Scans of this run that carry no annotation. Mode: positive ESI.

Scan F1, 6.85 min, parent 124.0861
high (30-100%):
124.0848
low (0-10%):
83.0552, 106.0756, 107.0629, 119.9569

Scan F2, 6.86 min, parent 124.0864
high (30-100%):
124.0864
mid (10-30%):
83.0610

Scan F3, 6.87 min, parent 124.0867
high (30-100%):
124.0863
mid (10-30%):
123.0889
low (0-10%):
123.0683, 124.0391

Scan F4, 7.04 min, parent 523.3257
high (30-100%):
523.3228
mid (10-30%):
463.3045
low (0-10%):
155.0805, 162.9046, 180.9987, 184.0726, 192.8700, 216.0090, 267.0610, 271.3226, 313.1081, 326.2257, 348.3736, 360.7915, 365.2671, 366.2693, 383.1608, 403.3069, 404.2799, 410.7335, 415.9609, 457.7478, 464.3072, 491.0294, 497.0163, 508.2302, 520.3876, 521.2667

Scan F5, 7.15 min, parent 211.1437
high (30-100%):
211.1413
mid (10-30%):
86.0964
low (0-10%):
83.0886, 98.0600, 114.0895, 154.0723, 164.1254, 168.1390, 183.1354, 186.9306

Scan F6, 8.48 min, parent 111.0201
high (30-100%):
88.0035, 97.0067, 98.0037, 100.0113
mid (10-30%):
78.9983, 79.9968, 83.9966, 84.9946, 92.0533, 93.0019, 106.0141
low (0-10%):
101.0093, 107.0131

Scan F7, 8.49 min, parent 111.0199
high (30-100%):
78.9986, 88.0066, 97.0092, 97.9986
mid (10-30%):
83.9985, 93.0057
low (0-10%):
82.0435, 96.0556

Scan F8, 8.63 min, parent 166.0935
high (30-100%):
120.0781, 124.0834, 166.0943
mid (10-30%):
107.0426, 131.0503, 151.1043
low (0-10%):
82.0688, 83.0575, 122.0856, 123.0907, 125.0982, 126.0813, 132.0538, 139.1239, 148.0750, 149.0204

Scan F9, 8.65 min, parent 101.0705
high (30-100%):
100.0762, 101.0705
low (0-10%):
100.1118, 100.5133

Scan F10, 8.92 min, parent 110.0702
high (30-100%):
88.0039, 110.0711
mid (10-30%):
78.9986, 83.9954, 97.0100
low (0-10%):
80.0014, 93.0448, 98.0000, 98.9963, 101.9483

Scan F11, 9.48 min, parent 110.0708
high (30-100%):
110.0691
mid (10-30%):
78.9986, 80.0515, 88.0060, 96.9765, 97.0122, 100.0116
low (0-10%):
79.9967, 88.9999, 92.0503

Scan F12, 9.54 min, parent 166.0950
high (30-100%):
120.0782, 124.0871, 166.0980
mid (10-30%):
83.0601, 149.0758
low (0-10%):
80.9585, 96.0760, 103.0517, 107.0645, 109.0607, 121.0901, 123.0728, 125.0788, 139.0959, 148.0834, 151.0919

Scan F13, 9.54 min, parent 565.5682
high (30-100%):
282.2805, 299.3061, 310.3123, 327.3375, 565.5701
mid (10-30%):
281.2966, 283.2831, 309.3286, 311.3169
low (0-10%):
284.2821, 300.3109, 312.3170, 328.3439

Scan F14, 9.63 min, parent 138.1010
high (30-100%):
138.1017
mid (10-30%):
130.0723
low (0-10%):
98.0580, 104.0425

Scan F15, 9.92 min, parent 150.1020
high (30-100%):
150.1043
mid (10-30%):
81.0712, 92.0503, 109.0759, 110.0695, 122.0715, 133.0671
low (0-10%):
81.0399, 109.0503, 111.0657, 111.0895, 116.9737, 124.0484, 134.0591, 136.1013, 148.0980

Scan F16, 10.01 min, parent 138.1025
high (30-100%):
138.1037
mid (10-30%):
79.0530, 109.0785, 120.0837
low (0-10%):
96.0837, 98.0783, 120.0474

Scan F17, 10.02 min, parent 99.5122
high (30-100%):
78.9984, 88.0045, 89.0019, 97.0090, 98.0053
mid (10-30%):
74.9329, 83.9947, 87.0027, 96.0108
low (0-10%):
77.9951, 79.9967, 84.0429, 90.9489, 90.9886, 90.9994, 92.9528, 92.9870, 93.0022, 97.1240

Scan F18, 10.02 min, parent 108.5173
high (30-100%):
77.9982, 87.0040
mid (10-30%):
88.0046
low (0-10%):
82.9972, 86.0065, 90.9480, 90.9875, 95.0139, 96.0090, 97.0011, 99.9546

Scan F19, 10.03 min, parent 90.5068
high (30-100%):
87.0041, 88.0041
mid (10-30%):
77.9992, 78.9988, 83.9979
low (0-10%):
89.0009

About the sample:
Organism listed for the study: Homo sapiens
Instrument: maXis
Setting: aerobic
Extract: SPE, 100% methanol elution
Strain: Staphylococcus lugdunensis M23590
Material: culture supernatant
Method: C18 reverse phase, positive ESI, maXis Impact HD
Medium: reinforced clostridial medium
Data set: HMP cultures full set
MassIVE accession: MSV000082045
